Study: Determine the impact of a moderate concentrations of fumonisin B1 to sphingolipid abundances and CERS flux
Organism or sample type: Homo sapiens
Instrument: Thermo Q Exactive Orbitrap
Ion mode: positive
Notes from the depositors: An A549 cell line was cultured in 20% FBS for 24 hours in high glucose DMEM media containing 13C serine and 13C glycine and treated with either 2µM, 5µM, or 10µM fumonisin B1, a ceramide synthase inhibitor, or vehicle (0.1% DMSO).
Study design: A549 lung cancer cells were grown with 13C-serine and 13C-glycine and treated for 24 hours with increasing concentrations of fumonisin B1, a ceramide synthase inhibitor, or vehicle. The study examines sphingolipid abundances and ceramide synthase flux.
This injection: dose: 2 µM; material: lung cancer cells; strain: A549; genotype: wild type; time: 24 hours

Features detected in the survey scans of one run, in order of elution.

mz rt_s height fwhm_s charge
1277.261 993 2.1e5 8 1
866.818 993 1.8e5 25 -
377.399 994 1.0e6 13 -
654.609 994 2.1e5 12 -
1270.218 997 2.4e5 9 1
1795.489 997 1.9e5 29 -
877.807 997 1.9e5 18 1
876.803 999 2.0e5 18 -
1799.487 999 1.4e5 27 -
641.607 999 9.6e5 14 1
1068.351 999 1.7e5 7 1
1796.489 1000 2.8e5 21 1
646.562 1000 9.7e5 14 1
1263.174 1000 2.1e5 12 1
661.533 1002 1.5e5 15 1
1466.011 1003 2.3e5 14 -
1463.062 1004 2.2e5 15 -
1467.014 1005 2.0e5 16 1
1313.190 1005 1.5e5 10 -
1461.056 1005 4.4e5 16 -
969.837 1005 3.0e5 10 1
1462.059 1007 3.9e5 17 -
371.358 1008 1.9e5 18 -
711.548 1008 2.6e5 14 1
1314.194 1008 1.6e5 10 -
695.574 1010 1.6e6 13 1
1427.995 1010 1.2e6 8 1
903.762 1010 1.8e5 16 1
1471.959 1010 2.1e5 9 1
1099.617 1010 2.1e5 6 1
1406.013 1011 6.4e5 8 1
1449.977 1011 4.2e5 9 1
712.646 1011 2.6e5 10 1
835.759 1011 4.1e5 42 -
577.520 1011 2.4e5 10 -
1499.072 1011 2.4e5 15 -
1574.431 1012 5.2e5 18 -
1576.430 1012 3.6e5 18 -
1426.050 1012 3.0e5 8 1
902.758 1012 2.8e5 18 -
